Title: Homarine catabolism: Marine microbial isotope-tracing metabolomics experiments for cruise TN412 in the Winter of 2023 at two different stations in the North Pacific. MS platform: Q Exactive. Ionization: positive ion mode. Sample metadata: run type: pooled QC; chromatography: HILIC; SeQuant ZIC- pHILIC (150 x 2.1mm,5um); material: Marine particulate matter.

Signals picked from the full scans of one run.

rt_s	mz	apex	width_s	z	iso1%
1352	95.050	2.3e5	21	-	-
1352	119.082	6.0e4	8	-	-
1354	98.072	3.6e5	10	1	6
1354	103.087	1.0e5	7	-	-
1358	95.050	2.6e5	6	-	-
1358	90.092	9.6e4	14	-	-
1359	118.035	1.8e5	39	-	-
1359	94.546	9.7e4	15	-	-
1361	74.061	2.6e5	22	-	-
1361	70.066	5.1e4	23	-	-
1362	84.056	1.6e5	49	-	-
1362	143.040	7.6e4	129	-	-
1363	104.071	2.9e5	126	-	-
1368	98.072	3.0e5	14	-	-
1368	83.061	2.5e5	5	-	-
1369	95.050	3.2e5	14	-	-
1370	104.071	2.8e5	28	-	-
1370	140.004	2.0e5	26	-	-
1370	86.061	1.1e5	41	-	-
1370	130.933	9.9e4	20	-	-
1371	83.038	5.4e4	19	-	-
1372	84.056	1.8e5	14	-	-
1374	94.546	9.3e4	25	-	-
1375	140.004	2.3e5	6	-	-
1376	95.050	3.3e5	7	-	-
1376	96.089	5.6e4	23	-	-
1377	84.012	3.1e5	38	-	-
1377	91.543	9.7e4	15	-	-
1378	98.072	3.7e5	33	-	-
1378	73.077	3.3e5	4	-	-
1378	83.061	3.1e5	29	-	-
1378	69.045	1.8e5	4	-	-
1378	101.071	1.5e5	5	-	-
1378	99.056	1.4e5	190	-	-
1378	87.092	1.3e5	4	-	-
1378	140.082	9.5e4	59	-	-
1378	137.082	7.6e4	9	-	-
1378	62.982	7.1e4	3	-	-
1378	127.087	6.7e4	4	-	-
1378	186.944	6.5e4	8	-	-
1378	100.040	5.9e4	9	-	-
1378	128.082	5.5e4	4	-	-
1378	102.067	5.3e4	6	-	-
1378	149.082	5.2e4	14	-	-
1378	127.050	5.1e4	5	-	-
1381	60.045	3.3e5	34	-	-
1381	94.546	9.5e4	20	-	-
1383	128.954	2.5e5	3	-	-
1383	62.061	1.4e5	38	-	-
1384	95.050	3.7e5	7	-	-
1390	239.022	1.8e5	434	-	-
1390	241.019	7.8e4	336	-	-
1390	159.008	5.8e4	96	-	-
1391	171.959	7.5e4	319	-	-
1392	98.995	7.0e4	68	-	-
1393	101.026	3.6e5	9	-	-
1393	167.047	7.9e4	53	-	-
1394	74.061	2.8e5	34	-	-
1394	83.038	9.4e4	25	-	-
1396	118.035	3.9e5	38	-	-
1396	142.002	6.6e4	62	-	-
1397	140.004	2.5e5	21	-	-
1397	313.000	1.9e5	111	-	-
1397	199.042	1.7e5	444	-	-
1397	182.024	1.1e5	165	-	-
1397	125.045	8.8e4	555	-	-
1399	157.980	8.6e4	110	-	-
1399	88.113	5.3e4	98	-	-
1400	269.011	1.2e5	120	-	-
1402	140.004	2.5e5	12	-	-
1402	168.044	9.5e4	95	-	-
1402	102.034	8.1e4	82	-	-
1402	141.005	7.1e4	100	-	-
1402	284.988	6.2e4	87	-	-
1402	314.998	5.7e4	74	-	-
1402	218.003	4.8e4	34	-	-
1403	142.052	3.4e5	552	1	10
1403	225.021	2.5e5	116	-	-
1403	173.993	1.5e5	108	-	-
1403	142.054	1.0e5	331	-	-
1403	227.018	7.8e4	117	-	-
1403	314.002	6.4e4	43	-	-
1403	60.045	3.8e5	22	-	-
1403	191.957	5.5e4	29	-	-
1404	118.087	2.1e5	83	-	-
1404	156.983	6.8e4	109	-	-
1405	74.061	3.2e5	8	-	-
1405	116.989	1.0e5	35	-	-
1405	87.092	1.0e5	4	-	-
1405	69.045	9.6e4	4	-	-
1405	128.954	9.4e4	8	-	-
1406	88.076	1.9e5	11	1	7
1406	103.087	1.3e5	5	-	-
1407	140.997	1.4e5	115	-	-
1409	83.038	7.6e4	6	-	-
1410	226.022	7.0e4	106	-	-
1413	126.103	5.8e4	11	-	-
1416	120.024	5.8e4	28	-	-
1416	88.024	5.7e4	14	-	-
1418	167.047	7.1e4	61	-	-
1420	98.072	3.4e5	11	-	-
1420	140.004	2.2e5	13	-	-
1420	94.546	9.6e4	41	-	-
1422	75.056	3.4e5	8	-	-
1422	104.071	1.9e5	31	-	-
1423	84.012	3.7e5	47	-	-
1425	83.038	9.6e4	18	-	-
1426	79.019	6.9e4	21	-	-
1428	119.082	2.0e5	14	-	-
1428	126.103	1.1e5	9	-	-
1429	62.061	1.3e5	68	-	-
1429	116.002	3.5e5	96	-	-
1431	73.077	1.5e5	6	-	-
1431	83.038	1.3e5	10	-	-
1431	96.958	1.1e5	45	-	-
1431	69.045	7.5e4	5	-	-
1432	98.995	6.6e4	57	-	-
1432	88.024	6.0e4	14	-	-
1433	104.071	2.0e5	12	-	-
1433	126.066	7.4e4	37	-	-
1434	140.004	2.6e5	12	-	-
1434	116.989	1.4e5	31	-	-
1435	144.031	6.0e4	86	-	-
1436	113.071	2.5e5	83	-	-
1439	134.999	1.8e5	55	-	-
1439	83.038	1.2e5	6	-	-
1439	124.051	5.2e4	53	-	-
1440	143.030	2.8e5	105	-	-
1440	140.004	2.7e5	14	-	-
1440	176.026	9.5e4	83	-	-
1440	94.546	8.6e4	18	-	-
1441	84.056	2.3e5	72	-	-
1441	240.998	8.8e4	116	-	-
1441	88.024	7.0e4	11	-	-
1442	116.989	1.6e5	29	-	-
1442	125.020	1.3e5	106	-	-
1442	134.964	6.0e4	47	-	-
1443	103.087	4.0e5	20	-	-
1443	98.072	4.0e5	21	1	5
1443	114.956	2.7e5	92	-	-
1443	87.092	2.1e5	7	-	-
1443	112.087	1.1e5	13	-	-
1443	128.118	9.1e4	16	-	-
1443	136.997	6.5e4	50	-	-
1444	119.082	3.4e5	8	-	-
1444	99.056	1.6e5	65	-	-
1444	83.018	7.3e4	80	-	-
1444	120.024	7.0e4	26	-	-
1445	74.097	4.3e5	5	-	-
1445	83.015	3.5e5	118	-	-
1445	130.098	6.2e4	8	-	-
1446	130.933	1.8e5	97	-	-
1446	190.957	1.7e5	94	-	-
1446	159.016	1.2e5	89	-	-
1446	192.954	5.2e4	34	-	-
1446	101.035	5.1e4	61	-	-
1447	132.966	3.4e5	83	-	-
1447	160.013	1.4e5	86	-	-
1447	214.971	7.6e4	42	-	-
1447	192.990	4.9e4	9	-	-
1448	134.999	2.1e5	27	-	-
1448	99.971	6.4e4	91	-	-
1448	120.024	6.3e4	18	-	-
1449	77.039	1.4e5	44	-	-
1449	216.006	9.6e4	96	-	-
1450	116.071	6.5e4	59	-	-
1451	94.546	9.6e4	18	-	-
1451	61.049	7.1e4	40	-	-
1451	151.035	6.6e4	112	-	-
1451	88.024	6.1e4	4	-	-
1451	208.967	5.5e4	34	-	-
1452	122.007	3.1e5	139	-	-
1452	140.004	2.1e5	4	-	-
1452	83.038	1.2e5	5	-	-
1452	120.033	9.9e4	81	-	-
1452	133.967	5.6e4	47	-	-
1452	74.097	4.3e5	6	-	-
1453	119.036	9.3e4	77	-	-
1453	188.923	6.3e4	100	-	-
1453	136.000	5.9e4	53	-	-
1454	116.002	3.4e5	38	-	-
1454	84.056	2.4e5	9	-	-
1454	140.004	2.2e5	4	-	-
1454	99.532	1.5e5	79	-	-
1454	101.985	7.6e4	117	-	-
1454	126.041	7.0e4	81	-	-
1454	142.061	5.3e4	85	-	-
1455	212.938	1.0e5	33	-	-
1455	124.004	6.1e4	20	-	-
1457	88.024	7.7e4	7	-	-
1457	94.547	5.6e4	17	-	-
1459	140.004	2.0e5	4	-	-
1459	79.019	1.1e5	32	-	-
1459	215.164	4.9e4	51	-	-
1460	223.987	7.3e4	29	-	-
1460	104.908	7.0e4	101	-	-
1461	128.954	1.9e5	5	-	-
1462	236.953	7.3e4	19	-	-
1463	198.008	5.4e4	32	-	-
1463	179.997	5.2e4	38	-	-
